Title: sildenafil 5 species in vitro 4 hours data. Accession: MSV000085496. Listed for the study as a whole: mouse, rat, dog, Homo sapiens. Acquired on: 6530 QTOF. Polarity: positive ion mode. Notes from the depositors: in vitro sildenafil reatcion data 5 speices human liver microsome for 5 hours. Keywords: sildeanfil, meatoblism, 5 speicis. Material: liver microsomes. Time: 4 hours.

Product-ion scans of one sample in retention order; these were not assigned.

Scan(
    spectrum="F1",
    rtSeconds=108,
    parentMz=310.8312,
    data=[(108.038,2413),(110.926,1553),(139.087,10000),(140.104,2886),(174.017,626),(212.856,1479),(216.113,556),(218.234,566),(253.069,648)]
)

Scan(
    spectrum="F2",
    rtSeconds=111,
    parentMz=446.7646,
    data=[(174.898,2185),(196.873,479),(212.854,10000),(214.850,1802),(234.837,873),(250.810,1027)]
)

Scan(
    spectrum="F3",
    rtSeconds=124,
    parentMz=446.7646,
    data=[(174.896,1223),(176.892,422),(212.853,10000),(214.850,1740),(273.264,840)]
)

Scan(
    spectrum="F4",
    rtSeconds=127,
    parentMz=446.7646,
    data=[(174.900,1199),(212.853,10000),(214.852,2462)]
)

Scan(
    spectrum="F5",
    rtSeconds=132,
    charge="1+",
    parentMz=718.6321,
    data=[(174.898,1608),(212.853,10000),(214.851,1877),(330.776,5864),(332.777,1537),(348.783,551),(386.736,573),(448.702,959),(450.697,512)]
)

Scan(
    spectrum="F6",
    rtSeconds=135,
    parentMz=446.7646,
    data=[(174.897,1089),(212.851,10000),(214.850,2688)]
)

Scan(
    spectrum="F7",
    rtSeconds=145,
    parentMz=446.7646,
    data=[(170.911,1047),(174.893,1879),(212.852,10000),(214.851,3518),(232.872,1392),(249.866,519)]
)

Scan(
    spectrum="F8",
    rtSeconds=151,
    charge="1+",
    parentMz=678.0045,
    data=[(122.983,846),(134.984,1967),(136.063,2502),(136.946,1250),(174.017,2664),(174.896,978),(212.853,8989),(214.949,1764),(216.908,5474),(230.901,882),(232.081,2062),(292.799,784),(296.122,774),(312.048,2844),(312.918,1797),(328.896,1072),(330.066,8101),(330.773,2639),(330.943,10000),(332.933,973),(336.958,1788),(348.789,1448),(348.955,878),(350.007,2257),(352.011,1837),(368.011,1304),(410.911,2908),(447.980,1063)]
)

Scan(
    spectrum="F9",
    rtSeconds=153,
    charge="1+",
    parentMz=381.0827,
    data=[(112.114,10000),(129.070,1234),(129.099,3535),(129.141,2363),(129.174,789),(132.918,1182),(135.032,956),(140.956,548),(141.020,5215),(152.899,1099),(158.946,679),(176.946,5688),(177.051,952),(177.877,1195),(185.953,1375),(202.902,2386),(202.949,592),(202.976,713),(212.856,1361),(214.833,1055),(220.919,3750),(222.024,749),(250.815,675),(265.263,629),(270.271,875),(290.052,3948),(342.321,679),(366.676,764)]
)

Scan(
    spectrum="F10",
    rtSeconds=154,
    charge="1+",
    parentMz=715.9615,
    data=[(156.886,5493),(174.899,6045),(176.876,1748),(212.850,4351),(238.848,1000),(252.910,1720),(256.864,1309),(270.916,1948),(288.927,4736),(290.930,1157),(330.772,2920),(350.005,2291),(350.886,2003),(351.882,866),(368.019,1849),(368.895,10000),(369.887,1052),(370.901,3657),(386.912,1555),(405.979,2673),(423.989,855),(425.979,1136),(485.948,3188),(502.668,1130),(503.945,903),(505.677,1317),(509.256,1526),(600.574,898)]
)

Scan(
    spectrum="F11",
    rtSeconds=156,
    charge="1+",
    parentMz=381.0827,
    data=[(102.937,1063),(102.969,576),(109.027,1068),(112.112,8198),(112.151,1371),(118.077,1975),(119.032,2944),(129.136,6401),(136.075,693),(136.120,775),(136.838,1304),(136.934,2554),(156.074,2153),(186.912,6958),(194.966,3037),(195.764,765),(200.922,1295),(201.908,995),(202.909,1816),(205.259,595),(214.870,4177),(220.924,10000),(222.162,775),(234.771,605),(249.865,685),(255.259,682),(282.878,6294),(358.306,682)]
)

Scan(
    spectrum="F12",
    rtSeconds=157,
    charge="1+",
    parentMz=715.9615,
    data=[(129.104,2274),(156.885,10000),(158.882,1498),(174.896,9141),(176.885,1310),(232.086,1982),(236.848,3191),(238.849,2861),(250.090,2313),(252.909,8198),(254.871,2842),(270.918,5151),(288.926,7549),(330.055,1998),(330.770,3484),(332.875,3918),(350.881,1614),(352.876,3013),(368.894,8115),(386.906,5483),(389.902,1801),(405.974,4297),(422.895,2397),(437.046,1295),(456.782,1654),(485.937,1476),(503.944,4468),(558.689,1957)]
)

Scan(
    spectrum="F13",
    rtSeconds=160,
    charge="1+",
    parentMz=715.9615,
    data=[(129.101,1431),(156.887,5796),(174.896,7886),(176.892,1324),(212.852,2104),(228.905,1495),(234.164,2073),(236.850,3923),(238.895,1763),(250.086,3291),(252.915,1539),(254.906,1501),(270.917,6123),(272.916,3672),(288.932,5591),(308.216,1395),(308.934,2742),(350.013,1246),(350.887,4531),(368.019,2729),(368.893,10000),(369.895,2310),(370.887,2095),(405.980,1304),(486.924,1582),(503.941,3018),(606.275,1097),(633.349,1388)]
)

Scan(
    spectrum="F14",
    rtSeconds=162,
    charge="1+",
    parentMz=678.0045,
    data=[(134.983,3508),(136.059,1946),(136.934,2140),(176.991,1311),(178.003,1115),(178.071,1090),(212.848,1266),(216.903,7690),(228.907,1412),(232.940,1360),(312.045,5420),(312.931,2419),(313.043,1142),(318.923,1127),(330.065,8267),(330.943,10000),(331.941,3035),(332.943,1201),(336.960,1038),(350.004,1720),(368.019,2018),(370.018,3091),(400.939,1148),(410.901,2798),(412.909,1276),(447.977,2347),(530.645,1002),(545.957,1473)]
)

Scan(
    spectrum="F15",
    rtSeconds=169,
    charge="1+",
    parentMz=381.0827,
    data=[(107.916,504),(112.113,8745),(117.026,509),(122.986,3091),(129.134,1765),(136.928,2620),(141.980,504),(144.102,1682),(144.132,1625),(148.109,588),(165.085,6968),(172.984,518),(177.003,1187),(182.911,1766),(202.906,4780),(202.957,756),(216.088,4468),(220.924,10000),(221.256,760),(226.124,4121),(226.907,1670),(239.031,473),(264.853,1663),(264.897,1097),(282.886,2168),(319.726,635),(320.000,509),(351.700,462)]
)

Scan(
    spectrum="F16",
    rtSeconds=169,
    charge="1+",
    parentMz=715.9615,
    data=[(156.886,2800),(174.897,10000),(192.991,1323),(199.056,2844),(212.853,931),(228.098,1707),(232.953,1039),(236.844,4294),(252.905,7402),(254.855,5674),(266.864,1387),(288.032,975),(288.926,1241),(289.942,3606),(350.017,1807),(350.883,3381),(351.022,1661),(354.979,960),(368.014,977),(368.891,8149),(369.009,1674),(370.893,1185),(375.086,1074),(425.982,1497),(485.948,2881),(520.772,1904),(531.081,906),(540.748,2998)]
)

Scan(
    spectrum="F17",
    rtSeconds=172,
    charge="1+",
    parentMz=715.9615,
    data=[(142.104,1392),(156.885,4805),(174.895,10000),(217.101,2460),(236.855,1523),(250.090,6299),(252.903,9727),(253.919,2468),(254.867,6162),(254.896,4780),(269.174,1671),(270.914,4634),(288.924,7642),(315.188,1906),(334.865,1475),(336.829,2377),(350.879,5825),(366.883,1530),(368.900,8555),(370.888,8872),(386.895,4421),(387.978,2000),(405.950,1949),(440.789,2189),(485.929,1515),(503.921,1548),(505.980,1744),(583.320,1934)]
)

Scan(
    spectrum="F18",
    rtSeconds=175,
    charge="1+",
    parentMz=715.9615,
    data=[(129.137,1920),(156.885,4951),(158.887,6963),(174.896,2428),(176.898,800),(224.908,1229),(236.855,1774),(250.098,1459),(252.903,4426),(254.859,1771),(257.989,1346),(270.911,2041),(288.921,4504),(333.942,3245),(334.831,1279),(351.977,1519),(352.881,2257),(363.147,1016),(368.888,5601),(370.908,1012),(398.906,821),(405.973,6567),(406.970,1700),(448.868,1302),(464.781,1490),(485.931,10000),(502.665,1040),(522.777,1074)]
)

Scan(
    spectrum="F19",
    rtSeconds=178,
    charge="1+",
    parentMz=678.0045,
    data=[(136.062,6797),(176.991,1050),(212.846,1794),(214.074,769),(216.908,5669),(217.129,1494),(228.904,979),(232.079,882),(250.084,926),(282.917,1888),(288.941,1176),(312.049,6611),(312.931,2426),(313.045,980),(330.066,5518),(330.944,10000),(331.060,3162),(350.007,2705),(368.015,1681),(388.803,1154),(392.891,840),(410.904,4473),(412.893,1643),(447.984,2404),(465.988,2290),(469.710,738),(548.281,1794),(586.370,1401)]
)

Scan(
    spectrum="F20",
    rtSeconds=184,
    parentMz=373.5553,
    data=[(108.046,5874),(109.051,1049),(118.062,803),(119.032,3452),(125.070,817),(136.064,10000),(136.933,2024),(137.070,1343),(138.065,883),(140.918,784),(140.951,686),(148.972,629),(152.898,1005),(176.058,598),(185.039,571),(188.095,944),(194.084,631),(200.917,566),(204.067,1388),(211.116,1076),(216.852,1022),(216.895,897),(218.862,873),(220.929,1426),(249.872,1437),(276.890,602),(282.882,994),(320.047,765)]
)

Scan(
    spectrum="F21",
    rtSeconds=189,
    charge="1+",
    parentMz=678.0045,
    data=[(122.989,1833),(136.061,6909),(137.037,1552),(162.072,941),(174.015,5674),(216.906,2349),(218.904,1945),(232.081,1613),(250.090,1224),(297.027,1606),(299.912,1270),(312.049,3733),(312.928,7710),(314.929,1320),(330.063,10000),(330.945,7378),(350.010,6226),(351.995,1409),(385.185,1482),(410.907,5137),(413.915,1223),(418.879,1464),(426.686,1427),(426.723,998),(444.783,1257),(447.946,954),(447.991,1364),(600.774,1937)]
)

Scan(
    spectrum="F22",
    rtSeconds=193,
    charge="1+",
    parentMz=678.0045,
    data=[(136.064,4951),(136.938,1207),(174.008,1877),(201.060,1365),(212.064,1309),(214.954,2637),(216.909,3440),(228.895,1210),(232.966,4077),(282.903,2910),(300.007,1539),(312.045,3174),(312.934,4160),(313.658,1917),(330.055,9263),(330.937,10000),(331.060,2377),(332.919,2146),(339.124,1370),(350.011,3389),(368.022,6919),(369.018,2703),(410.930,1273),(427.959,1970),(447.980,1356),(567.650,1195),(637.918,2051),(657.281,1952)]
)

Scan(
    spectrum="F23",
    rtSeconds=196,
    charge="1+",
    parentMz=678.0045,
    data=[(134.988,2015),(136.061,5054),(214.954,5117),(216.909,2415),(232.088,842),(270.049,1349),(274.032,2410),(304.147,1231),(312.054,1484),(312.926,4202),(314.924,1049),(322.859,1315),(330.065,5454),(330.939,10000),(331.049,2301),(332.139,997),(332.935,1615),(333.942,2546),(350.005,2108),(364.259,690),(368.026,1378),(410.904,4243),(415.137,809),(429.977,957),(447.974,2227),(523.687,1620),(542.689,916),(600.756,1223)]
)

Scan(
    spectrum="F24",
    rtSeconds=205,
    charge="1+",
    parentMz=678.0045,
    data=[(115.062,3079),(130.064,3896),(156.959,2803),(169.089,2223),(169.119,1412),(176.994,10000),(214.962,4109),(216.904,1868),(232.083,4019),(232.977,2883),(233.082,1664),(254.845,1962),(294.909,4917),(298.906,1399),(312.922,4895),(330.053,9282),(330.940,7280),(350.004,2524),(350.043,1486),(350.998,2634),(360.890,2098),(369.031,3574),(410.904,5684),(440.783,1565),(448.005,2291),(465.997,4062),(541.697,2460),(560.692,1614)]
)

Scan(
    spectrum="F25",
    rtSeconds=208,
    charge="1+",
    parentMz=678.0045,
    data=[(116.073,1754),(129.145,4065),(136.085,3328),(169.129,1509),(174.016,2964),(214.074,1305),(215.074,2671),(216.905,4409),(228.101,1145),(275.135,1963),(296.871,1085),(312.052,8140),(312.829,1238),(312.924,3313),(313.049,997),(330.058,2161),(330.938,10000),(367.999,3579),(370.013,1603),(410.895,4585),(447.993,1267),(464.662,1581),(465.994,2830),(494.728,1118),(502.776,1332),(561.617,1176),(626.631,2257),(657.350,1057)]
)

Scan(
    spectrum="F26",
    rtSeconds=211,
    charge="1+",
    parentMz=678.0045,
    data=[(136.061,2947),(143.118,1886),(176.992,1990),(185.089,2394),(190.947,2061),(199.069,2412),(214.074,2769),(250.101,3308),(252.037,3784),(266.112,5898),(312.057,4983),(312.933,8750),(313.014,1519),(313.940,2532),(322.896,5635),(330.056,6860),(330.937,3484),(332.765,1544),(332.936,6182),(350.004,3542),(367.999,1433),(369.950,2859),(410.892,10000),(426.950,3569),(448.997,2059),(513.717,1609),(549.330,1787),(584.787,2146)]
)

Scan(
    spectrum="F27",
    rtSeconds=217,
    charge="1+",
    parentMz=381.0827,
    data=[(112.112,2330),(136.063,3228),(150.054,1418),(150.101,503),(190.834,1190),(198.893,1781),(200.923,4219),(201.015,401),(202.907,10000),(203.074,765),(215.866,1033),(220.920,9058),(221.083,3330),(232.880,721),(262.927,4109),(270.884,943),(282.874,1226),(286.867,556),(287.215,667)]
)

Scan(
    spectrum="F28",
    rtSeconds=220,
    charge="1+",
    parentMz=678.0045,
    data=[(136.062,3997),(214.949,2094),(216.921,1125),(228.896,2588),(282.918,1331),(300.891,3342),(312.047,6201),(320.862,2072),(330.060,10000),(330.939,3828),(331.112,1854),(333.189,2078),(333.345,2224),(333.948,2612),(336.786,1758),(350.003,1649),(360.911,964),(368.018,1268),(368.728,1931),(369.013,1261),(410.909,1938),(417.968,1405),(418.774,2162),(447.977,2168),(451.995,1741),(456.735,2664),(463.877,1339),(481.733,2377)]
)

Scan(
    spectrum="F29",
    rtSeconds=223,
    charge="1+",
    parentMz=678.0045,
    data=[(129.102,2247),(136.943,1538),(141.037,1934),(153.109,3689),(153.156,776),(174.016,1613),(176.090,811),(186.123,1851),(214.947,3223),(216.908,3252),(287.244,961),(312.045,4910),(312.925,5835),(314.916,4355),(330.054,3286),(330.933,7412),(330.982,1605),(335.009,1127),(350.005,9102),(353.012,2468),(361.009,802),(361.817,1393),(367.995,3960),(369.015,801),(410.904,2013),(447.984,10000),(467.739,804),(582.744,1215)]
)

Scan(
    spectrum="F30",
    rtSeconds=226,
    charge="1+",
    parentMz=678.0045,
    data=[(136.060,1893),(136.939,5703),(214.952,3152),(216.906,8628),(228.905,887),(252.140,1555),(270.133,5059),(312.072,1111),(312.914,1290),(330.064,3318),(330.936,4204),(331.917,1248),(350.013,9849),(350.077,1108),(352.916,4277),(368.029,2074),(369.015,7192),(384.819,2888),(392.904,1279),(392.968,891),(410.912,10000),(422.778,1735),(468.000,922),(513.953,3899),(531.307,1880),(545.948,1009),(586.247,2198),(652.096,896)]
)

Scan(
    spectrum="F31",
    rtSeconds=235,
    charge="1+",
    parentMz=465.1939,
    data=[(136.046,2489),(193.096,2025),(249.084,2058),(252.095,2654),(253.106,9922),(254.094,3489),(255.083,3252),(261.010,2405),(262.074,4312),(266.059,2218),(270.093,3789),(281.104,10000),(282.108,8652),(283.125,2047),(284.125,2133),(297.102,4678),(298.102,2273),(299.109,3044),(309.128,6396),(310.139,8013),(311.139,2913),(313.065,2839),(328.156,2476),(359.099,2023),(362.097,4768),(375.119,3494),(390.121,2981),(391.134,4873)]
)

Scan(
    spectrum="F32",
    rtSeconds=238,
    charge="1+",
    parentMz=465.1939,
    data=[(151.078,1250),(210.088,2566),(216.892,1115),(227.101,1906),(240.063,1207),(255.084,3459),(256.096,1343),(263.090,1164),(267.093,1512),(281.104,9268),(282.115,1639),(283.118,3647),(284.125,3335),(297.099,4941),(298.097,4185),(299.115,1237),(309.135,2402),(310.139,10000),(311.143,1466),(356.791,1251),(362.095,1715),(374.093,1475),(375.115,1059),(376.108,1791),(390.130,3018),(392.104,1454),(416.141,1722),(447.164,1277)]
)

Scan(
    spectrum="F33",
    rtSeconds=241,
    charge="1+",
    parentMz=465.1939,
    data=[(163.068,1818),(164.082,1823),(221.054,1183),(239.077,983),(253.087,1582),(254.086,1649),(255.089,3706),(267.112,844),(279.089,901),(281.104,10000),(282.108,4836),(283.117,8545),(284.124,1689),(286.787,1626),(297.094,3018),(298.094,1345),(300.122,958),(309.142,2556),(310.142,4810),(311.154,2927),(327.152,1914),(343.141,1514),(347.089,1170),(360.120,1231),(362.096,1569),(375.116,3015),(390.120,3113),(392.127,1006)]
)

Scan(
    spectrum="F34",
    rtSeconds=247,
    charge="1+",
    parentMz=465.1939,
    data=[(103.054,1980),(214.059,1355),(215.097,1486),(226.065,2101),(249.079,1848),(255.104,3423),(265.110,2800),(281.104,7236),(282.103,4497),(283.123,1700),(284.118,2979),(297.097,10000),(299.119,2502),(309.137,5400),(310.146,6406),(311.151,4824),(313.082,1685),(331.067,1592),(358.108,2184),(359.118,1354),(362.092,3650),(375.117,3035),(376.106,1558),(390.118,4441),(391.125,2505),(416.133,2161),(447.174,1586),(448.140,1547)]
)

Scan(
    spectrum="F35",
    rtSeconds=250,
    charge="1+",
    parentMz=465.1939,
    data=[(136.062,6821),(149.098,1750),(162.058,4912),(183.053,2310),(189.071,4919),(253.064,7715),(253.110,6304),(270.075,5186),(272.841,2986),(281.093,7173),(283.125,8169),(284.127,2373),(287.862,2061),(288.808,3728),(294.125,4548),(297.090,3557),(298.100,1898),(309.139,8037),(310.145,10000),(315.793,3018),(322.203,4211),(327.151,2068),(328.138,3508),(346.068,2839),(376.112,4121),(377.112,2817),(391.168,2546),(447.193,2278)]
)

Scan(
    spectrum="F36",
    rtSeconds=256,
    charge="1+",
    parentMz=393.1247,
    data=[(118.083,1263),(120.056,995),(136.052,10000),(164.085,2026),(167.081,1031),(174.069,1472),(214.865,2089),(215.866,1670),(220.983,981),(238.123,999),(239.090,2905),(243.022,1796),(250.107,999),(254.081,1215),(273.090,1089),(280.879,2473),(281.099,2212),(282.120,1594),(284.036,2483),(285.058,1370),(287.035,1175),(288.026,1188),(296.077,1219),(301.037,2379),(302.053,2849),(303.044,1254),(304.030,1591),(329.070,3345)]
)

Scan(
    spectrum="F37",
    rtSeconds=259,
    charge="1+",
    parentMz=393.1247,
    data=[(108.042,2260),(109.073,2438),(120.057,1663),(134.076,1931),(136.054,10000),(138.066,1715),(148.907,1211),(160.043,1576),(164.083,3613),(170.066,1119),(232.946,1246),(237.070,1982),(243.021,1985),(253.106,1085),(254.812,1776),(267.085,1425),(280.096,1903),(281.099,4436),(282.112,6680),(283.031,1537),(285.044,2217),(298.092,1348),(302.050,2031),(310.145,1689),(311.810,2108),(312.044,1204),(324.064,1429),(329.069,1605)]
)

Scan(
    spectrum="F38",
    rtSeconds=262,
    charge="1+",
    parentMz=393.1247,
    data=[(105.045,2336),(108.047,3137),(136.048,10000),(136.930,2244),(162.081,1864),(164.081,4243),(176.993,1929),(182.045,2238),(182.878,2090),(193.069,2717),(212.079,1698),(215.085,1921),(222.098,2039),(232.076,2742),(232.863,1741),(254.084,1614),(255.846,2593),(265.096,1738),(280.099,2090),(281.105,3262),(282.113,6772),(285.045,5791),(286.788,2091),(297.102,1652),(302.068,3679),(310.155,4133),(329.076,2639),(342.848,1710)]
)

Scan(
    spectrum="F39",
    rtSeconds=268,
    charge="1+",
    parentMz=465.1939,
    data=[(120.055,1426),(148.089,1715),(162.067,1247),(225.046,1112),(240.069,1626),(241.070,1174),(253.071,1740),(253.104,1148),(254.065,3245),(254.108,1216),(255.081,1234),(265.088,976),(266.092,1218),(267.122,2065),(279.126,1154),(281.103,10000),(282.122,1747),(283.114,5088),(284.125,1786),(309.138,3208),(310.144,6479),(311.145,2026),(347.071,1322),(372.805,1973),(375.101,1324),(390.116,2246),(405.819,1031),(416.132,2502)]
)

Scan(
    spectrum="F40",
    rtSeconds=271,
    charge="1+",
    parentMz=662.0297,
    data=[(119.016,3223),(136.065,4163),(182.919,1098),(198.976,2839),(200.924,4114),(208.975,2067),(212.918,1312),(220.917,3582),(236.028,1782),(266.947,2275),(278.945,1522),(296.957,2338),(298.676,914),(312.053,6919),(313.054,3083),(314.973,9595),(315.067,856),(317.280,1997),(330.056,10000),(331.026,1587),(350.011,1438),(352.058,1586),(395.692,2583),(396.899,1713),(417.960,845),(432.993,1429),(477.764,2710),(497.341,1216)]
)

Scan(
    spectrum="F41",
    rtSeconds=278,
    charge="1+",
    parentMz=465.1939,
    data=[(121.034,4541),(121.055,2661),(132.040,2048),(136.060,1498),(163.058,2637),(176.992,3074),(223.071,3408),(240.084,4895),(253.075,3440),(267.086,2893),(282.106,2234),(283.133,4753),(286.789,3406),(289.817,1702),(304.795,10000),(304.870,1481),(311.075,1613),(322.871,5610),(324.063,3975),(329.054,1383),(333.776,2135),(336.853,2094),(349.786,2235),(359.119,1396),(375.115,3799),(390.121,1631),(449.190,1617),(462.860,3618)]
)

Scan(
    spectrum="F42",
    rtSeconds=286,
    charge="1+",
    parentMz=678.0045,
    data=[(109.857,770),(110.072,4050),(136.057,2529),(192.994,548),(210.048,682),(217.875,692),(244.942,2311),(250.097,1335),(270.179,2295),(294.915,10000),(294.965,2913),(312.058,4509),(330.080,1130),(332.948,891),(349.987,2676),(394.209,669),(410.894,1858),(410.996,571),(457.986,682),(466.833,665),(492.093,587),(504.151,571),(512.175,547),(518.309,765),(518.387,564),(527.925,769),(544.014,1147),(572.996,657)]
)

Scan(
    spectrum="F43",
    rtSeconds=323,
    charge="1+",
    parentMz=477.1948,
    data=[(127.059,1393),(132.054,2267),(136.045,811),(173.030,1947),(219.924,1166),(253.093,3689),(254.102,909),(256.092,1266),(265.070,1186),(280.098,1118),(281.104,9409),(282.110,5562),(283.122,1661),(284.125,1426),(296.116,1306),(297.101,1671),(298.101,1169),(302.878,895),(304.894,927),(310.147,10000),(310.770,906),(311.146,1180),(328.248,1102),(347.075,1187),(349.099,989),(377.118,1241),(382.832,899),(459.182,5435)]
)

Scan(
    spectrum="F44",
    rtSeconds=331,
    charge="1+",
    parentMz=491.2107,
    data=[(100.101,10000),(101.102,899),(162.064,2115),(204.105,960),(239.114,737),(253.104,1211),(255.088,1554),(256.093,769),(266.088,801),(280.100,768),(281.108,5308),(282.110,3928),(283.122,3748),(284.127,1127),(295.118,928),(296.122,834),(297.100,4451),(298.102,1814),(299.115,991),(309.136,1437),(310.143,7324),(311.147,2394),(374.093,872),(375.114,1489),(376.113,724),(473.200,8252),(474.199,2969),(475.199,1154)]
)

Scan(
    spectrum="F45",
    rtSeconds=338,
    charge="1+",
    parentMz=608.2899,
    data=[(118.087,10000),(119.083,781),(136.094,590),(155.115,1655),(231.054,789),(279.817,1101),(470.015,5933),(470.154,500),(470.270,836),(470.452,408),(491.209,1332),(531.678,695)]
)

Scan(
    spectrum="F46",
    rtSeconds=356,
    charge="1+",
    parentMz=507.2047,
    data=[(100.096,2734),(109.067,648),(136.063,10000),(176.992,1084),(279.078,1371),(279.114,1208),(280.087,1394),(281.093,748),(283.112,2019),(284.127,2322),(295.129,680),(299.114,751),(309.131,1688),(310.146,7139),(310.855,1273),(311.109,905),(312.050,1079),(324.158,1005),(327.144,3762),(328.155,1305),(335.057,1251),(341.165,756),(374.085,1433),(375.118,644),(402.118,1558),(403.105,918),(420.130,2373),(421.129,739)]
)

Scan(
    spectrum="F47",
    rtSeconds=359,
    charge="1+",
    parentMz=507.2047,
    data=[(100.095,2676),(136.062,3376),(137.058,1235),(163.073,1185),(187.052,1102),(195.077,1212),(255.029,1041),(255.083,1254),(266.093,2070),(266.235,1364),(280.886,1335),(281.107,4546),(282.973,936),(283.123,5400),(297.085,2178),(299.114,1570),(302.047,1103),(310.143,10000),(327.146,5698),(328.156,2100),(343.090,1412),(402.130,5303),(407.139,1221),(409.419,942),(420.133,5557),(421.135,917),(422.125,964),(424.126,1407)]
)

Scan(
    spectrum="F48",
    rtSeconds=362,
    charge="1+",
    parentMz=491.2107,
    data=[(100.100,10000),(101.105,603),(118.026,488),(167.071,463),(177.110,463),(212.073,530),(252.068,567),(265.063,546),(266.121,519),(275.092,470),(280.096,1234),(281.104,5630),(282.108,1722),(283.122,1981),(284.124,1043),(294.098,508),(295.119,843),(297.095,877),(297.120,627),(309.135,2959),(310.148,1148),(311.141,833),(324.157,526),(325.151,718),(341.102,782),(374.090,1016),(375.116,431),(473.201,2959)]
)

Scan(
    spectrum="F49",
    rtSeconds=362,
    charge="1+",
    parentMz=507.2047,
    data=[(100.088,920),(136.061,3181),(255.094,542),(269.100,994),(281.106,2903),(283.118,2908),(284.090,2294),(297.113,586),(310.144,4856),(311.146,3203),(312.163,523),(324.162,691),(325.126,503),(326.152,578),(327.144,2391),(328.162,3123),(329.068,1213),(329.155,1116),(342.166,916),(370.196,914),(376.119,1465),(391.099,577),(402.119,2859),(403.116,992),(404.117,762),(420.134,10000),(421.135,1825),(422.140,611)]
)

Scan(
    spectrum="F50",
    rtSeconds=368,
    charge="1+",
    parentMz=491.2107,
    data=[(100.100,10000),(101.109,1013),(138.065,1028),(194.105,441),(196.070,709),(210.105,678),(262.886,576),(265.098,491),(276.103,590),(277.105,861),(280.110,500),(281.103,2949),(282.106,735),(283.114,1046),(288.840,485),(291.111,520),(294.115,695),(295.120,575),(309.136,807),(310.138,2369),(311.146,565),(312.160,614),(329.166,491),(344.092,805),(374.093,550),(377.131,611),(473.201,1293),(474.209,583)]
)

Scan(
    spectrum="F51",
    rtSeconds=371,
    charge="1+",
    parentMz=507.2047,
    data=[(100.094,5259),(134.064,981),(136.063,7373),(149.094,928),(164.080,1475),(252.096,1270),(253.084,1820),(255.095,1316),(281.093,1069),(282.105,3625),(283.117,3074),(285.045,1074),(310.146,10000),(311.106,2725),(313.104,1613),(327.149,3364),(328.149,4138),(329.089,1002),(329.150,975),(330.084,1277),(358.094,1403),(402.122,4143),(403.133,1560),(420.131,4258),(421.147,1613),(434.139,1987),(446.172,2098),(463.158,1555)]
)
